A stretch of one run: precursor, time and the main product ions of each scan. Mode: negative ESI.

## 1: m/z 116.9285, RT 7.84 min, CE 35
73.029 / 50; 99.925 / 1000; 116.928 / 565

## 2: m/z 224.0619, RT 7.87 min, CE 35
79.957 / 41; 96.959 / 1000; 224.061 / 37

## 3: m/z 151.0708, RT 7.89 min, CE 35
44.998 / 50; 54.999 / 48; 86.051 / 348; 88.066 / 1000; 106.077 / 672; 107.050 / 152; 108.006 / 35; 111.005 / 40; 130.881 / 43; 151.070 / 96

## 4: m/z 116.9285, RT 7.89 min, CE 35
73.029 / 44; 99.925 / 1000; 116.928 / 620

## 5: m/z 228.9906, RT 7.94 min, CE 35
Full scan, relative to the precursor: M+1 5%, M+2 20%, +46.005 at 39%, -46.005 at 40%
59.013 / 38; 68.995 / 159; 92.995 / 1000; 112.985 / 90; 140.995 / 48; 142.992 / 227; 180.989 / 40

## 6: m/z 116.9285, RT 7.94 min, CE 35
73.029 / 46; 99.925 / 1000; 116.928 / 613

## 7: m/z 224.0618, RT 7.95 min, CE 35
79.957 / 48; 96.960 / 1000; 224.061 / 30

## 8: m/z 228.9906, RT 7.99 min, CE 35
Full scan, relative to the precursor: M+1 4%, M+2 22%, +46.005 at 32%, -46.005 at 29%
68.995 / 95; 92.995 / 1000; 112.985 / 49; 140.995 / 44; 142.992 / 175

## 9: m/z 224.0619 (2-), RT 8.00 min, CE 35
96.960 / 1000; 224.061 / 610; 351.163 / 81

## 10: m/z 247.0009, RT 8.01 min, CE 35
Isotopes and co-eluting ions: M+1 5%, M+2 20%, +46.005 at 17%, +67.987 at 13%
62.988 / 37; 68.995 / 226; 78.959 / 114; 92.995 / 1000; 94.994 / 264; 96.960 / 32; 112.985 / 85; 113.001 / 165; 116.928 / 66; 116.995 / 33
119.011 / 31; 128.995 / 38; 140.995 / 52; 176.997 / 195; 178.992 / 62

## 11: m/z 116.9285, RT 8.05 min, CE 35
73.029 / 46; 99.925 / 1000; 116.928 / 603

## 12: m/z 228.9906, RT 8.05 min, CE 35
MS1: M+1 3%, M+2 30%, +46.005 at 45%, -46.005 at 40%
57.034 / 35; 68.995 / 104; 92.995 / 1000; 112.985 / 74; 142.992 / 116; 208.984 / 32

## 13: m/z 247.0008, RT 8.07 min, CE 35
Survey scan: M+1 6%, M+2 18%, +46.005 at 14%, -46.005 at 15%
62.988 / 45; 68.995 / 737; 78.959 / 32; 92.995 / 1000; 94.994 / 81; 96.960 / 43; 99.005 / 33; 111.005 / 42; 112.985 / 277; 113.001 / 178
116.928 / 83; 128.996 / 31; 140.995 / 54; 176.997 / 151; 178.992 / 58

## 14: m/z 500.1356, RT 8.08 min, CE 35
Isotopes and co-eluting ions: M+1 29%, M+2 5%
109.946 / 91; 112.987 / 1000; 141.936 / 293; 171.946 / 100; 179.915 / 113; 181.931 / 98; 182.939 / 115; 186.034 / 123; 210.034 / 308; 214.029 / 93
226.029 / 551; 228.045 / 424; 232.040 / 87; 239.037 / 134; 239.091 / 138; 272.034 / 349; 282.019 / 149; 300.030 / 425; 302.045 / 135; 311.022 / 435
312.029 / 646; 314.045 / 131; 328.134 / 133; 356.019 / 369; 370.144 / 118; 412.119 / 102; 414.134 / 320; 456.145 / 112

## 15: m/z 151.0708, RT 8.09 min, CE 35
48.946 / 33; 54.999 / 50; 75.005 / 103; 86.051 / 393; 88.066 / 1000; 90.999 / 63; 105.882 / 39; 106.077 / 666; 107.050 / 78; 130.994 / 44
142.015 / 38; 146.097 / 37; 151.070 / 86

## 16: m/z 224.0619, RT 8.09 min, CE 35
79.957 / 51; 96.960 / 1000; 224.061 / 44

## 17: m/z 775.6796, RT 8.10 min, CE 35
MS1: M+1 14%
126.904 / 1000

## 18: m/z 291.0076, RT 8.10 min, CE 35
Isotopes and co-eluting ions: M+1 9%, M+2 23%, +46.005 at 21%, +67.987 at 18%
58.088 / 56; 92.995 / 293; 99.956 / 64; 100.933 / 193; 109.847 / 61; 116.995 / 939; 144.990 / 71; 166.992 / 795; 182.987 / 89; 186.998 / 1000
204.990 / 68; 207.004 / 245; 255.929 / 63; 263.915 / 66

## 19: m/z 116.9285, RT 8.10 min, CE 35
73.029 / 41; 99.925 / 1000; 116.928 / 544

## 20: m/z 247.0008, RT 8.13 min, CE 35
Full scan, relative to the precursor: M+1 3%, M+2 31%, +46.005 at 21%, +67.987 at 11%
68.995 / 1000; 92.995 / 612; 94.994 / 68; 96.960 / 46; 111.005 / 46; 112.985 / 463; 113.001 / 68; 116.928 / 125; 140.995 / 74; 176.997 / 121
178.992 / 86; 226.993 / 32

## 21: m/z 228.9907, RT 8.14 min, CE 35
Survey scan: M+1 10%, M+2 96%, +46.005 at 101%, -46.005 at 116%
57.034 / 39; 59.013 / 61; 68.995 / 201; 92.995 / 1000; 108.990 / 96; 112.985 / 225; 116.995 / 55; 132.990 / 39; 140.995 / 96; 142.992 / 105
161.001 / 37; 208.983 / 34

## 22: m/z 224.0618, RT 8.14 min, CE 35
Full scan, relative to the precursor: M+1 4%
79.957 / 35; 96.960 / 1000; 224.061 / 37

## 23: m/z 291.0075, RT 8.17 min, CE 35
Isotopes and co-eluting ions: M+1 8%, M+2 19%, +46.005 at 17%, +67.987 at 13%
61.929 / 40; 68.995 / 48; 92.995 / 175; 100.933 / 203; 116.995 / 1000; 143.011 / 41; 166.992 / 876; 178.991 / 60; 182.987 / 49; 183.006 / 39
186.998 / 983; 194.987 / 40; 202.992 / 63; 207.004 / 245; 210.981 / 52; 213.999 / 46; 270.237 / 44; 271.000 / 42

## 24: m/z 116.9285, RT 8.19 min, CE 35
73.029 / 38; 99.925 / 1000; 116.928 / 601

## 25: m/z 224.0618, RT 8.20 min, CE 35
79.957 / 39; 96.960 / 1000; 224.061 / 30

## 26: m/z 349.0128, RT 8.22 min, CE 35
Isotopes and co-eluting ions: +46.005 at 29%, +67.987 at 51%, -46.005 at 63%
68.995 / 312; 92.995 / 331; 94.994 / 199; 111.006 / 280; 112.985 / 226; 116.995 / 299; 120.990 / 160; 128.995 / 515; 132.990 / 279; 140.995 / 458
147.006 / 180; 156.990 / 295; 161.001 / 905; 170.987 / 175; 175.001 / 262; 176.996 / 713; 178.992 / 327; 181.007 / 1000; 184.985 / 261; 185.003 / 161
194.987 / 219; 197.002 / 407; 201.014 / 274; 204.990 / 522; 216.989 / 180; 224.997 / 410; 245.004 / 275; 269.045 / 189

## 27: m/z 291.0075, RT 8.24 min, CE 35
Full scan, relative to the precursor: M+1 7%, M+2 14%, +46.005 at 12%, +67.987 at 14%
66.086 / 37; 68.995 / 60; 92.995 / 196; 94.994 / 45; 100.933 / 149; 108.990 / 46; 111.922 / 38; 116.995 / 929; 127.151 / 31; 128.995 / 37
136.110 / 37; 160.844 / 32; 166.992 / 962; 180.831 / 37; 182.987 / 53; 183.006 / 41; 186.998 / 1000; 207.004 / 252; 270.777 / 38

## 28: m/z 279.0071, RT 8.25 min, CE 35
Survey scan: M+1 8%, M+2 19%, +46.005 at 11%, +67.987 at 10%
68.995 / 1000; 92.995 / 148; 94.994 / 60; 104.995 / 269; 112.985 / 714; 116.995 / 32; 120.990 / 61; 125.001 / 95; 145.007 / 804; 170.987 / 49
209.003 / 76

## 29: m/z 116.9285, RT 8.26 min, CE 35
73.029 / 35; 99.925 / 1000; 116.928 / 587

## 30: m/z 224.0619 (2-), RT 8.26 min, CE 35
96.960 / 1000; 178.298 / 51; 224.061 / 535; 351.163 / 72

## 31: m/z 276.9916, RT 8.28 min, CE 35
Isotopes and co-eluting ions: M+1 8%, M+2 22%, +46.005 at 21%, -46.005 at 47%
64.907 / 45; 68.995 / 77; 92.995 / 130; 109.009 / 47; 111.006 / 65; 116.995 / 78; 140.995 / 96; 144.990 / 55; 168.989 / 52; 188.996 / 56
192.988 / 1000; 196.986 / 43; 212.995 / 90; 216.990 / 46; 267.267 / 42

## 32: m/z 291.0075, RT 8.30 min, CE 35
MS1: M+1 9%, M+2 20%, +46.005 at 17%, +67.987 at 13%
68.995 / 33; 87.008 / 31; 92.995 / 166; 94.994 / 44; 100.933 / 163; 112.985 / 37; 113.057 / 31; 116.995 / 1000; 159.006 / 36; 162.998 / 49
164.996 / 40; 166.992 / 922; 180.988 / 40; 182.987 / 45; 183.004 / 33; 186.998 / 976; 202.992 / 55; 204.989 / 53; 207.004 / 226; 223.241 / 35
227.012 / 39; 241.995 / 35; 258.049 / 34; 276.936 / 31

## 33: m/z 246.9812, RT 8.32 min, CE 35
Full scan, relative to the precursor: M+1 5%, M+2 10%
68.995 / 288; 92.995 / 99; 96.960 / 33; 116.928 / 77; 118.992 / 96; 128.995 / 50; 130.992 / 1000; 140.995 / 47; 178.992 / 76; 180.989 / 40
246.980 / 69

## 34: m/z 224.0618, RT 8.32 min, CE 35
79.957 / 48; 96.960 / 1000; 224.061 / 34

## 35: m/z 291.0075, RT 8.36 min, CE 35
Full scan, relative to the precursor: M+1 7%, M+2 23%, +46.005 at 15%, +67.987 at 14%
62.988 / 44; 68.995 / 40; 92.995 / 136; 100.933 / 168; 116.995 / 891; 154.992 / 37; 162.999 / 32; 166.992 / 909; 182.987 / 65; 186.998 / 1000
202.992 / 53; 204.988 / 40; 207.004 / 341; 250.991 / 39; 270.980 / 36

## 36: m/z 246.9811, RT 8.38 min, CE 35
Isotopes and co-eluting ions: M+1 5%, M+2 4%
68.995 / 296; 92.995 / 41; 130.992 / 1000; 178.992 / 33; 246.980 / 59

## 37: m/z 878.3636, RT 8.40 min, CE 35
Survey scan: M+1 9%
75.008 / 580; 80.058 / 385; 83.015 / 371; 90.010 / 367; 95.960 / 341; 111.874 / 420; 113.059 / 333; 143.130 / 407; 144.056 / 466; 193.771 / 357
225.794 / 375; 292.132 / 839; 293.135 / 1000; 294.140 / 395; 304.103 / 601; 306.108 / 513; 325.253 / 366; 418.684 / 388; 439.346 / 361; 446.422 / 351
477.831 / 396; 530.367 / 336; 571.247 / 576; 572.251 / 587; 573.254 / 460; 717.174 / 375; 825.628 / 378; 838.797 / 367

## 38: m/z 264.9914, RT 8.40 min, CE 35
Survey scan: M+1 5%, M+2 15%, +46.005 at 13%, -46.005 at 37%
68.995 / 1000; 112.985 / 564; 130.992 / 57

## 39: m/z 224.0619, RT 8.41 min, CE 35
79.957 / 37; 96.960 / 1000; 224.061 / 33

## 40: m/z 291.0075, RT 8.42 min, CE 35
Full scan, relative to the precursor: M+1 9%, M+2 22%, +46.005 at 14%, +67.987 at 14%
68.995 / 81; 92.995 / 175; 94.994 / 37; 100.933 / 198; 116.995 / 828; 166.992 / 949; 182.987 / 54; 186.998 / 1000; 204.989 / 43; 207.005 / 245
210.982 / 32; 271.000 / 37

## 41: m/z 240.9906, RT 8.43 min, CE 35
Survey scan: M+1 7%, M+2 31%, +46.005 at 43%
57.034 / 32; 62.988 / 42; 66.999 / 33; 68.995 / 197; 79.957 / 45; 92.995 / 262; 104.995 / 282; 116.995 / 187; 120.990 / 44; 130.992 / 35
132.990 / 52; 137.001 / 92; 142.992 / 124; 150.915 / 30; 152.996 / 49; 154.992 / 1000; 157.007 / 56; 171.006 / 36; 179.144 / 48; 180.990 / 52
192.989 / 117; 197.154 / 46; 220.983 / 127

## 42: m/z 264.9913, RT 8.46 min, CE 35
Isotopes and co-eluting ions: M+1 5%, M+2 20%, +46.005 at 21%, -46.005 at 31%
68.995 / 1000; 112.985 / 641; 116.995 / 32; 128.995 / 48; 130.992 / 425; 176.996 / 32; 194.988 / 45

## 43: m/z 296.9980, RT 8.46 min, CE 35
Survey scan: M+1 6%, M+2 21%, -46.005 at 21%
68.995 / 1000; 92.995 / 41; 112.985 / 913; 162.998 / 38

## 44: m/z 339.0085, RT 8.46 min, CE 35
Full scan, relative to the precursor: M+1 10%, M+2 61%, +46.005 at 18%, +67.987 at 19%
68.995 / 509; 92.995 / 457; 94.994 / 1000; 96.960 / 138; 102.948 / 156; 102.999 / 204; 104.995 / 200; 112.985 / 694; 116.995 / 626; 120.990 / 164
127.000 / 551; 128.996 / 371; 132.990 / 551; 144.991 / 544; 152.996 / 396; 154.992 / 323; 160.985 / 145; 164.996 / 170; 166.992 / 391; 170.987 / 159
182.987 / 256; 186.998 / 323; 194.987 / 366; 204.989 / 146; 214.992 / 332; 230.987 / 182; 234.999 / 155; 278.988 / 189

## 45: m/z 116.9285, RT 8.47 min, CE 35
99.925 / 1000; 116.928 / 593

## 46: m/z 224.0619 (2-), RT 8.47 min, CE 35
96.960 / 1000; 177.903 / 35; 224.061 / 620; 351.163 / 67

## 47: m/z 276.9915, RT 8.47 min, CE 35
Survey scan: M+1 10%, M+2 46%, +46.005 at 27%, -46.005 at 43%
68.995 / 67; 77.963 / 34; 92.995 / 109; 111.006 / 40; 116.995 / 47; 126.931 / 37; 128.996 / 51; 132.990 / 42; 140.995 / 91; 142.992 / 41
153.016 / 53; 156.862 / 35; 161.002 / 66; 170.987 / 35; 173.001 / 39; 180.814 / 36; 188.997 / 77; 190.894 / 39; 192.988 / 1000; 193.992 / 43
216.990 / 43

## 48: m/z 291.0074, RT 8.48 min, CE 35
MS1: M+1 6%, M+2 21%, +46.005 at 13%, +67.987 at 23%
68.995 / 73; 92.995 / 177; 100.933 / 102; 116.995 / 793; 135.005 / 44; 164.996 / 39; 166.992 / 785; 180.989 / 32; 186.998 / 1000; 202.992 / 50
204.989 / 55; 207.004 / 166; 230.988 / 35; 270.980 / 36

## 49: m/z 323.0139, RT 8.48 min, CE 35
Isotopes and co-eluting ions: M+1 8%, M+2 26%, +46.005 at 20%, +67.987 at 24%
68.995 / 102; 87.008 / 52; 92.995 / 152; 102.933 / 94; 104.995 / 83; 111.006 / 66; 112.985 / 54; 128.995 / 230; 132.990 / 51; 142.992 / 87
146.960 / 134; 149.001 / 54; 154.992 / 74; 156.990 / 66; 171.006 / 57; 174.956 / 77; 178.992 / 1000; 190.993 / 80; 192.989 / 171; 194.987 / 119
198.998 / 595; 214.993 / 69; 216.988 / 91; 219.004 / 232; 222.981 / 58; 239.011 / 83; 242.987 / 83; 262.993 / 63

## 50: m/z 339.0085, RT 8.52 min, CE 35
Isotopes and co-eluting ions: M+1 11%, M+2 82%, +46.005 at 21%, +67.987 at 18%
68.995 / 402; 92.995 / 266; 94.994 / 1000; 96.960 / 118; 102.949 / 113; 103.000 / 102; 104.995 / 100; 108.990 / 101; 112.985 / 599; 116.995 / 539
120.990 / 134; 127.001 / 115; 128.996 / 244; 132.990 / 222; 144.990 / 265; 146.987 / 140; 152.996 / 217; 154.992 / 242; 164.996 / 137; 166.992 / 294
170.987 / 111; 182.987 / 245; 186.998 / 184; 194.987 / 280; 202.993 / 142; 214.993 / 290; 230.987 / 130; 278.988 / 169

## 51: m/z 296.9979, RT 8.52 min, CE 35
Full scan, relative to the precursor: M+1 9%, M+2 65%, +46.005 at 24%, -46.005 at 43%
57.034 / 32; 59.013 / 46; 68.995 / 1000; 80.995 / 58; 92.995 / 177; 94.994 / 140; 108.990 / 36; 112.985 / 979; 116.995 / 62; 128.996 / 38
132.990 / 83; 140.995 / 81; 142.992 / 54; 144.991 / 327; 161.001 / 47; 168.990 / 44; 188.996 / 53; 204.988 / 32; 256.984 / 42

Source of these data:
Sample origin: Homo sapiens
MS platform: Thermo Orbitrap Fusion Lumos Tribrid
Sample: material: bone marrow serum; clinical group: leukemia, long-term responder to CD19 CAR T therapy; time: day 28 after CAR T infusion; method: reversed-phase negative; treatment: CD19 CAR T cell therapy; sample source: Bone marrow serum
Study: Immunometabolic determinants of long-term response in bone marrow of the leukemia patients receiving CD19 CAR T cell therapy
